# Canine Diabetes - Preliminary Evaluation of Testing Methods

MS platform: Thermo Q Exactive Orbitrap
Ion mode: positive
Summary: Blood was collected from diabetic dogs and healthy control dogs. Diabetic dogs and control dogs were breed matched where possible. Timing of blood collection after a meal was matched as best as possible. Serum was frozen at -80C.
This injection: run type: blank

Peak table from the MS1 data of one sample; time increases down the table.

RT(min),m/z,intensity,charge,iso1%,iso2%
13.99,316.3200,1.2e5,-,-,-
13.99,94.0450,3.6e5,-,-,-
13.99,92.0061,1.1e5,-,-,-
13.99,82.0221,1.1e5,-,-,-
14.01,418.2487,6.5e4,-,-,-
14.01,88.5088,1.1e5,-,-,-
14.01,70.9910,1.8e5,-,-,-
14.01,117.0279,6.6e4,-,-,-
14.02,91.0273,8.8e4,-,-,-
14.02,261.4647,7.4e4,-,-,-
14.03,271.2263,6.7e4,-,-,-
14.03,97.5144,2.0e5,-,-,-
14.03,110.8975,7.7e4,-,-,-
14.04,342.2770,2.2e5,-,-,-
14.04,225.1844,7.7e4,-,-,-
14.04,407.2493,7.1e4,-,-,-
14.04,82.0220,7.1e4,-,-,-
14.04,410.3465,1.6e5,-,-,-
14.04,415.3023,6.9e4,-,-,-
14.04,91.0084,3.4e5,-,-,-
14.05,351.2822,1.7e5,-,-,-
14.05,92.0061,1.0e5,-,-,-
14.05,91.0274,1.0e5,-,-,-
14.05,794.6021,7.8e4,-,-,-
14.05,702.5623,1.5e5,-,-,-
14.05,82.0220,7.7e4,-,-,-
14.05,70.9910,2.0e5,-,-,-
14.05,229.0854,6.9e4,-,-,-
14.06,92.0063,1.1e5,-,-,-
14.06,379.2424,9.2e4,-,-,-
14.06,327.0774,7.0e4,-,-,-
14.06,113.5180,4.3e5,-,-,-
14.06,343.2837,9.7e4,-,-,-
14.06,77.5002,7.2e4,-,-,-
14.07,99.0137,1.5e5,-,-,-
14.07,115.9640,8.1e4,-,-,-
14.07,703.5713,1.2e5,-,-,-
14.08,701.5575,3.6e5,-,-,-
14.08,94.0450,3.5e5,-,-,-
14.08,111.0507,2.9e5,-,-,-
14.08,351.7840,1.0e5,-,-,-
14.08,424.7762,8.7e4,-,-,-
14.09,82.0221,8.4e4,-,-,-
14.11,295.2263,7.9e4,-,-,-
14.11,91.0273,1.2e5,-,-,-
14.11,283.2240,1.1e5,-,-,-
14.11,261.2417,1.0e5,-,-,-
14.12,431.7553,1.4e5,-,-,-
14.12,366.3206,4.7e5,1,25,-
14.12,349.2936,1.8e5,1,23,-
14.12,249.1842,4.4e5,1,17,-
14.12,371.2758,2.2e5,1,21,-
14.12,804.5494,2.1e5,-,-,-
14.12,283.2623,1.1e5,-,-,-
14.13,91.0273,8.4e4,-,-,-
14.13,421.2543,6.9e4,-,-,-
14.14,101.5086,1.4e5,-,-,-
14.14,103.0318,7.9e4,-,-,-
14.14,70.9909,1.6e5,-,-,-
14.15,98.5150,9.8e4,-,-,-
14.15,363.2187,3.7e5,1,21,-
14.15,92.0062,1.2e5,-,-,-
14.15,342.7786,1.1e5,-,-,-
14.15,271.2261,7.1e4,-,-,-
14.15,98.9608,7.0e4,-,-,-
14.15,385.2007,7.7e4,-,-,-
14.16,110.9896,2.8e5,-,-,-
14.17,94.0451,3.0e5,-,-,-
14.17,419.7475,2.4e5,-,-,-
14.17,70.9910,1.9e5,-,-,-
14.17,300.2889,1.5e5,1,24,-
14.17,418.7474,1.3e5,2,54,-
14.17,114.5177,8.3e4,-,-,-
14.17,91.0272,7.0e4,-,-,-
14.18,90.0084,1.0e5,-,-,-
14.18,327.2496,3.2e5,1,25,-
14.18,161.0957,1.7e5,-,-,-
14.18,255.2310,1.2e5,-,-,-
14.18,299.1613,7.1e4,-,-,-
14.18,203.1061,3.8e5,1,15,-
14.18,322.2369,2.0e5,1,20,-
14.18,318.0625,1.5e5,1,22,46
14.18,208.0795,1.2e5,2,29,-
14.18,336.2163,7.0e4,-,-,-
14.19,219.6064,1.3e5,2,43,-
14.19,305.2677,2.9e5,-,-,-
14.19,92.0062,1.0e5,-,-,-
14.19,308.2214,8.9e4,-,-,-
14.19,228.5926,1.4e5,-,-,-
14.20,82.0221,8.4e4,-,-,-
14.20,91.0084,3.4e5,-,-,-
14.20,434.2595,7.1e4,-,-,-
14.21,213.1843,2.1e5,1,14,-
14.21,90.0085,7.5e4,-,-,-
14.21,237.0195,6.9e4,-,-,-
14.21,228.2680,2.3e5,1,15,-
14.22,70.9910,1.8e5,-,-,-
14.23,88.5088,9.8e4,-,-,-
14.23,91.0083,3.3e5,-,-,-
14.23,546.3988,8.1e4,-,-,-
14.24,111.0529,2.0e5,-,-,-
14.24,110.8969,9.4e4,-,-,-
14.24,111.1420,1.1e5,-,-,-
14.25,283.2623,2.1e5,1,24,-
14.25,91.0082,3.1e5,-,-,-
14.25,70.9910,2.0e5,-,-,-
14.25,101.0116,7.2e4,-,-,-
14.26,100.0110,1.4e5,-,-,-
14.26,163.0750,7.8e4,-,-,-
14.27,92.0063,8.9e4,-,-,-
14.27,91.0084,3.5e5,-,-,-
14.27,137.0594,8.0e4,-,-,-
14.27,325.9367,7.4e4,-,-,-
14.28,283.2237,1.7e5,1,19,-
14.28,794.6025,1.1e5,-,-,-
14.28,278.2685,7.8e4,-,-,-
14.28,281.2469,6.9e4,-,-,-
14.28,251.1998,4.6e5,1,19,-
14.28,74.0600,3.6e5,-,-,-
14.28,261.2418,2.6e5,1,17,-
14.28,139.0750,1.4e5,-,-,-
14.28,805.5526,1.2e5,-,-,-
14.28,502.3726,1.1e5,-,-,-
14.28,274.2158,8.1e4,-,-,-
14.28,768.5871,7.0e4,-,-,-
14.29,91.0273,8.6e4,-,-,-
14.30,92.0063,1.0e5,-,-,-
14.30,406.2488,8.8e4,-,-,-
14.30,295.2258,7.3e4,-,-,-
14.31,70.9910,1.9e5,-,-,-
14.31,328.3200,7.9e4,-,-,-
14.32,429.3716,2.5e5,-,-,-
14.32,91.0082,3.2e5,-,-,-
14.32,269.2467,2.3e5,1,19,-
14.33,92.5031,3.0e5,-,-,-
14.33,291.2289,8.0e4,-,-,-
14.33,98.5149,7.5e4,-,-,-
14.34,283.2623,1.5e5,1,12,-
14.34,434.2595,1.0e5,-,-,-
14.34,421.2547,7.3e4,-,-,-
14.34,91.0082,3.1e5,-,-,-
14.34,102.0656,7.6e4,-,-,-
14.35,70.9909,1.7e5,-,-,-
14.35,114.5168,8.9e4,-,-,-
14.36,458.3463,1.9e5,-,-,-
14.36,110.8974,7.5e4,-,-,-
14.36,77.9986,8.5e4,-,-,-
14.36,463.3022,7.8e4,-,-,-
14.37,92.5031,2.8e5,-,-,-
14.37,92.0062,1.1e5,-,-,-
14.37,430.3753,9.0e4,-,-,-
14.37,408.2487,1.6e5,-,-,-
14.37,570.4564,8.5e4,-,-,-
14.37,88.5088,8.1e4,-,-,-
14.37,91.0274,7.0e4,-,-,-
14.37,255.2312,6.9e4,-,-,-
14.37,502.3725,1.0e5,1,18,-
14.37,103.0318,6.7e4,-,-,-
14.38,91.0083,3.2e5,-,-,-
14.38,111.0540,1.1e5,-,-,-
14.38,92.0059,8.8e4,-,-,-
14.38,286.9057,8.5e4,-,-,-
14.39,421.2518,6.9e4,-,-,-
14.39,110.9898,2.8e5,-,-,-
14.40,70.9910,1.9e5,-,-,-
14.40,328.3199,2.1e5,1,21,-
14.40,310.3093,1.7e5,1,29,-
14.40,524.3698,1.2e5,1,38,-
14.40,658.5090,8.6e4,-,-,-
14.40,350.3024,7.2e4,-,-,-
14.41,850.6252,7.0e4,-,-,-
14.42,414.3201,3.3e5,1,23,-
14.42,90.0083,7.3e4,-,-,-
14.42,419.2764,1.3e5,-,-,-
14.43,397.2940,7.1e4,-,-,-
14.43,421.7536,7.0e4,-,-,-
14.43,241.2155,1.0e5,-,-,-
14.44,92.0063,8.6e4,-,-,-
14.44,768.5894,7.7e4,-,-,-
14.44,283.2623,4.7e5,1,20,-
14.45,91.0084,3.3e5,-,-,-
14.45,70.9910,1.7e5,-,-,-
14.45,406.2487,7.7e4,-,-,-
14.45,463.3022,6.5e4,-,-,-
14.46,114.5170,9.2e4,-,-,-
14.46,98.5150,8.5e4,-,-,-
14.47,92.0057,8.9e4,-,-,-
14.47,227.1999,1.8e5,-,-,-
14.47,614.4825,9.5e4,-,-,-
14.47,221.1530,7.2e4,-,-,-
14.47,110.9901,2.8e5,-,-,-
14.48,100.0138,1.6e5,-,-,-
14.48,70.9910,1.9e5,-,-,-
14.48,375.2495,1.6e5,1,22,-
14.48,110.8972,7.9e4,-,-,-
14.49,370.2940,2.4e5,1,27,-
14.49,111.1421,9.3e4,-,-,-
14.49,93.5030,9.0e4,-,-,-
14.49,227.1273,8.3e4,-,-,-
14.49,512.4148,7.3e4,-,-,-
